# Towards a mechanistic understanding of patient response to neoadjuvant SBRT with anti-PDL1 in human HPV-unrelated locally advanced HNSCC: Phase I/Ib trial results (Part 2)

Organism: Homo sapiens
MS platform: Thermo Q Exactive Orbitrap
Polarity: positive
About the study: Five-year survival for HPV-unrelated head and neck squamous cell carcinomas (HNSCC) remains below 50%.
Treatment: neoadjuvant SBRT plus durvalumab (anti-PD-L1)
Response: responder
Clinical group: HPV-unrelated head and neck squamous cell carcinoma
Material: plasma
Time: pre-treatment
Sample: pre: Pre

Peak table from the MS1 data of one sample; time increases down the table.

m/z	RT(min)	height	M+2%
759.637	3.67	2.9e3	-
103.050	3.67	2.4e3	-
112.519	3.67	2.3e3	-
809.084	3.67	2.2e3	-
183.020	3.67	1.8e3	-
821.084	3.67	1.6e3	-
228.232	3.67	1.4e3	-
155.154	3.68	4.4e3	-
824.555	3.68	3.1e3	-
814.625	3.68	2.3e3	-
746.569	3.68	2.2e3	-
773.587	3.68	2.2e3	-
562.327	3.68	2.2e3	-
742.573	3.68	1.9e3	-
238.003	3.68	1.9e3	-
182.018	3.68	1.9e3	-
212.201	3.68	1.8e3	-
107.070	3.68	1.7e3	-
866.540	3.68	6.9e3	54
864.524	3.68	3.7e3	-
87.055	3.68	2.2e3	-
254.190	3.68	1.8e3	-
130.095	3.69	4.5e3	-
795.573	3.69	3.9e3	-
151.123	3.69	2.4e3	-
606.308	3.69	2.0e3	-
932.507	3.69	1.9e3	-
369.428	3.69	1.5e3	-
81.045	3.70	1.1e5	-
179.093	3.70	1.5e4	-
838.509	3.70	4.0e3	-
565.566	3.70	2.5e3	-
163.001	3.71	8.9e3	-
840.526	3.71	7.5e3	44
289.886	3.71	3.2e3	-
705.585	3.71	2.8e3	-
924.495	3.71	2.5e3	-
88.112	3.72	9.3e4	-
585.270	3.72	3.3e4	-
584.262	3.72	7.2e3	-
607.252	3.72	3.6e3	-
256.152	3.72	2.0e3	-
89.068	3.73	1.7e5	-
121.974	3.73	1.1e5	-
106.046	3.73	3.6e4	-
196.865	3.73	2.5e4	-
179.933	3.73	1.9e4	-
236.998	3.73	1.5e4	-
118.122	3.73	1.4e4	-
629.234	3.73	1.4e4	-
181.930	3.73	1.2e4	-
256.820	3.73	1.1e4	-
200.859	3.73	7.3e3	-
354.285	3.73	6.3e3	-
106.001	3.73	6.2e3	-
250.177	3.73	5.6e3	-
314.779	3.73	4.9e3	-
890.540	3.73	4.8e3	-
258.817	3.73	4.7e3	-
316.776	3.73	4.4e3	-
164.998	3.73	4.0e3	-
192.138	3.73	3.7e3	-
601.283	3.73	3.2e3	-
312.782	3.73	2.3e3	-
80.948	3.74	4.7e5	-
102.128	3.74	4.6e5	-
124.087	3.74	3.1e5	-
74.096	3.74	2.8e5	-
82.945	3.74	1.6e5	-
247.166	3.74	6.5e4	-
138.906	3.74	4.8e4	-
140.904	3.74	3.1e4	-
171.185	3.74	2.6e4	-
165.925	3.74	2.2e4	-
190.902	3.74	2.2e4	-
306.819	3.74	2.2e4	-
198.862	3.74	2.2e4	-
185.115	3.74	2.1e4	-
758.221	3.74	2.1e4	-
759.222	3.74	1.8e4	46
130.159	3.74	1.6e4	-
150.932	3.74	1.6e4	-
220.865	3.74	1.4e4	-
308.816	3.74	1.2e4	-
98.919	3.74	1.2e4	-
278.824	3.74	1.1e4	-
223.884	3.74	9.0e3	-
276.878	3.74	8.9e3	-
163.907	3.74	8.8e3	-
111.092	3.74	8.4e3	-
254.823	3.74	8.3e3	-
116.143	3.74	8.3e3	-
248.860	3.74	7.6e3	-
240.121	3.74	7.6e3	-
210.978	3.74	7.4e3	-
167.922	3.74	7.4e3	-
266.849	3.74	6.6e3	-
248.056	3.74	6.1e3	-
116.107	3.74	6.1e3	-
65.019	3.74	6.0e3	-
